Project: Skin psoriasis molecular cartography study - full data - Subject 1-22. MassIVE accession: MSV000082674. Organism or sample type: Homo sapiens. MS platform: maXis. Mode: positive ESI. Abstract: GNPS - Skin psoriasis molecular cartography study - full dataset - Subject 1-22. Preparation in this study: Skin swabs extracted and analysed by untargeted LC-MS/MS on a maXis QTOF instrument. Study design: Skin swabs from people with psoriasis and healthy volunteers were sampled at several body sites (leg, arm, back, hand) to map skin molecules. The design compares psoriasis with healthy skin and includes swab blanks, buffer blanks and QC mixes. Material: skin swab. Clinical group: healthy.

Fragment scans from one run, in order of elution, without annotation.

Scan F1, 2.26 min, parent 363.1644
169.8681  11
172.0978  13
181.0420  15
219.0978  13
234.0707  7
239.0885  9
305.1546  22
343.0963  9
345.1366  10
361.2218  9
363.1665  100

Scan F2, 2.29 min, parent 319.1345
107.0628  5
117.0909  5
209.0864  6
231.0222  5
233.0797  5
244.1194  3
261.0276  5
261.1257  10
263.0866  7
275.1071  10
282.9973  3
296.9568  4
298.0161  4
301.1231  3
302.2113  4
308.0324  4
319.1361  100

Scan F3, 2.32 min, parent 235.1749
201.1175  7
218.1097  7
235.1787  100

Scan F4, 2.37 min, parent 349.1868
103.0395  27
125.0583  31
138.0634  11
153.0588  37
159.0285  23
177.0380  20
185.0822  100
207.0996  22
231.1017  21
286.9131  32
291.1205  18
304.9735  20
307.2632  38
344.8667  7
347.3258  14

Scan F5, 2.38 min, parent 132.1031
75.0260  15
86.0965  26
122.0218  21
132.1034  100

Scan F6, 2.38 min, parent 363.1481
177.0884  42
194.9488  51
199.0633  80
218.0319  100
219.0567  43
239.1651  68
250.0881  86
267.0493  58
304.9480  46
305.1602  72
320.9827  61
339.0721  75
341.1105  43
346.1358  62
352.8794  54

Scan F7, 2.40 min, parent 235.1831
86.0980  12
132.9714  1
148.1192  2
173.0843  1
177.1172  2
183.1391  3
189.1094  3
199.1301  1
217.1021  2
217.1342  2
218.1134  2
219.2136  2
230.9619  3
231.0100  1
235.1805  100

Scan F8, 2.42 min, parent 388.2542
133.0809  38
177.1094  17
221.1437  15
270.1177  13
279.0176  17
322.8488  8
369.3728  10
371.2310  100
372.2118  11

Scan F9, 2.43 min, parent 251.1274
80.9509  8
247.0819  14
249.0966  12
251.1251  100

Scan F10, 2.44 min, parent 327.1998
85.0992  12
107.0907  11
109.1020  12
116.0778  15
120.0793  13
126.1009  13
133.0856  31
171.0504  12
177.1139  15
221.1435  9
235.0517  8
239.1464  10
241.0867  12
267.1519  12
283.0229  12
285.2765  12
303.0773  15
316.8919  8
325.1621  9
325.1867  8
327.2040  100

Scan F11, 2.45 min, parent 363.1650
95.0483  9
153.0150  10
167.0636  16
192.0774  12
257.0769  9
262.0384  7
275.1181  10
305.0710  7
305.1579  10
330.1024  9
334.1268  8
345.0245  13
358.9833  11
361.1052  14
363.1625  100

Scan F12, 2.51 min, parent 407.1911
153.0548  6
227.0879  12
285.0410  6
303.9044  4
308.0788  8
312.9320  8
331.1772  10
373.0103  6
407.1926  100

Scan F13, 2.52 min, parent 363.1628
211.0579  2
259.1130  1
294.1858  1
305.1544  11
314.9125  1
318.1526  1
322.0394  2
322.1138  1
338.9913  1
344.1877  2
345.1859  1
346.8720  1
360.7813  1
361.1751  1
363.1616  100

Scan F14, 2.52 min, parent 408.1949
111.0946  30
235.0438  18
279.1103  47
279.1590  38
289.1122  29
305.0781  45
305.1612  64
306.9140  39
315.0946  41
350.1746  30
380.3899  32
390.0947  50
391.1884  23
405.7031  61
408.1937  100

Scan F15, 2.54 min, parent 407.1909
124.1191  8
133.0294  14
140.0642  13
196.0789  10
202.9773  10
215.0737  14
249.1182  10
349.1793  12
350.1796  9
350.2076  10
352.0626  7
362.0627  9
365.0573  8
405.0144  11
405.1780  11
407.1868  100

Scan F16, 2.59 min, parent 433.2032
89.0651  2
177.1136  6
208.9498  5
277.0912  4
279.0527  4
289.0800  3
303.0795  8
305.0952  7
327.1945  5
327.2434  4
330.8492  8
332.9554  6
334.8857  1
358.8768  6
381.1388  1
397.2422  4
410.8606  4
415.2517  28
416.2579  7
431.2458  2
433.2027  100

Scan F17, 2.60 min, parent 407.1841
99.0408  4
173.0728  4
177.1060  3
185.0444  9
261.1154  3
304.0761  1
305.1715  5
349.1959  6
357.2672  5
363.1656  4
367.1551  2
389.1768  8
405.1983  5
407.1877  100

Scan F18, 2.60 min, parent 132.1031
87.1017  18
132.1019  100

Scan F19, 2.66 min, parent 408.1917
246.9277  11
250.0710  6
266.0953  12
349.1858  80
350.1752  23
363.1528  9
371.2506  9
389.1508  10
391.1871  13
405.3110  10
408.1953  100

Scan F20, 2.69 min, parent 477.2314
115.0382  11
178.0142  9
211.1194  15
231.0966  14
281.1093  10
285.0009  8
297.0989  9
313.1940  12
342.2162  13
403.1089  7
415.1519  9
419.4408  3
422.7047  3
477.2293  100

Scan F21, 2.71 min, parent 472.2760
149.0974  13
199.0969  7
233.0674  12
239.1511  11
260.1217  16
273.0825  15
284.9108  11
293.1628  8
341.0904  10
343.1873  5
347.0738  17
359.1310  6
378.0565  10
415.1190  9
424.9404  6
431.1188  10
431.4058  5
455.2036  11
455.2546  100
456.2488  23
469.3301  9
472.2701  20

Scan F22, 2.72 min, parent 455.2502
97.0254  13
155.0704  12
193.0124  23
195.1202  17
243.1204  9
249.0863  13
261.1363  15
268.1637  16
289.0786  12
308.0629  25
313.1265  20
324.2068  7
327.1026  12
339.1031  7
353.2635  11
357.0824  12
403.2692  18
453.2122  31
455.2454  100

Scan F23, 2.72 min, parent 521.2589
183.0677  9
196.9408  6
209.0796  10
241.0085  15
247.8866  11
263.1209  9
270.9691  12
277.1144  18
323.1337  9
323.2194  11
325.1002  10
343.3727  14
365.1976  11
415.0503  14
416.2212  10
432.0329  13
455.1044  15
505.7677  5
521.2563  100

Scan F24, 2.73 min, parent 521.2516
109.0671  68
206.0663  53
211.0957  100
213.1110  54
222.1067  57
222.1366  86
257.1256  95
265.1107  28
300.0677  40
301.0604  44
451.2184  54
473.1266  53
496.2330  65
500.2841  81
519.1682  41

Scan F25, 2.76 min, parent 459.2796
133.0855  75
135.1065  21
137.0602  19
147.0643  16
177.1094  55
178.1154  13
185.0385  16
233.1330  13
242.9683  18
249.0934  16
263.1337  12
267.1759  10
272.9284  10
295.0721  15
299.1491  17
304.1418  16
327.2033  24
337.0608  17
367.1994  17
371.0271  13
383.2588  12
415.2477  17
417.0314  16
421.2383  12
425.2002  27
441.2663  16
443.2188  16
459.2747  100

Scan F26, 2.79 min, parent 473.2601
89.0627  25
103.0407  29
105.0668  6
131.0677  27
133.0820  31
147.0629  34
163.0881  5
177.1092  37
195.0965  17
209.0759  9
237.0803  22
238.1155  19
255.1171  12
261.8962  18
323.1672  10
328.0173  11
331.1106  10
352.2378  11
356.1918  11
371.2330  8
454.1891  10
455.2532  40
457.0126  8
459.2425  18
459.2792  100
459.5301  11
460.4748  8
473.2570  37

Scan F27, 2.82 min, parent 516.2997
89.0616  20
155.0686  13
177.1193  11
195.1275  21
196.1179  13
217.1065  16
226.0155  15
250.0973  6
257.1402  12
261.0474  15
261.1292  14
306.0992  9
308.1136  10
353.1501  12
358.1068  10
372.9862  12
385.0506  13
433.2383  13
477.9288  9
499.2795  100
500.2624  19
501.2786  25
513.1970  13

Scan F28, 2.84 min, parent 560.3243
99.0468  10
103.0351  23
133.0843  18
177.1128  16
209.0115  25
209.0744  18
237.0417  25
238.0337  24
243.0574  20
304.1255  14
306.1633  21
342.0268  8
345.1266  18
367.0339  22
385.0782  8
385.2257  5
393.2170  22
404.9381  22
455.2484  25
478.1312  16
493.2086  24
507.4899  30
515.1147  15
543.2977  100
545.1246  5
545.3183  25
560.3266  65

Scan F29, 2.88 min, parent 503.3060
89.0572  39
103.0392  37
118.0568  23
133.0869  18
177.1093  100
192.0821  11
208.1089  24
221.1385  43
239.1412  11
255.0788  14
261.0495  13
265.1580  37
283.1776  17
327.2060  13
327.2268  12
328.1982  15
331.2124  12
343.0941  14
352.0811  23
397.2419  22
455.3117  20
458.2061  24
459.2855  11
469.2237  24
469.2785  19
470.2410  13
487.2316  13
487.2783  16

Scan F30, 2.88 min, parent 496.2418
137.0551  9
145.0513  8
181.0497  7
192.0724  10
203.0769  14
267.1653  5
279.1443  5
297.1379  3
297.1468  6
308.1190  9
315.0707  6
321.1390  9
331.1765  8
367.1170  5
376.9945  7
419.2151  6
431.2238  6
437.2344  49
438.2303  9
476.2771  4
479.2539  8
494.2578  3
496.2441  100
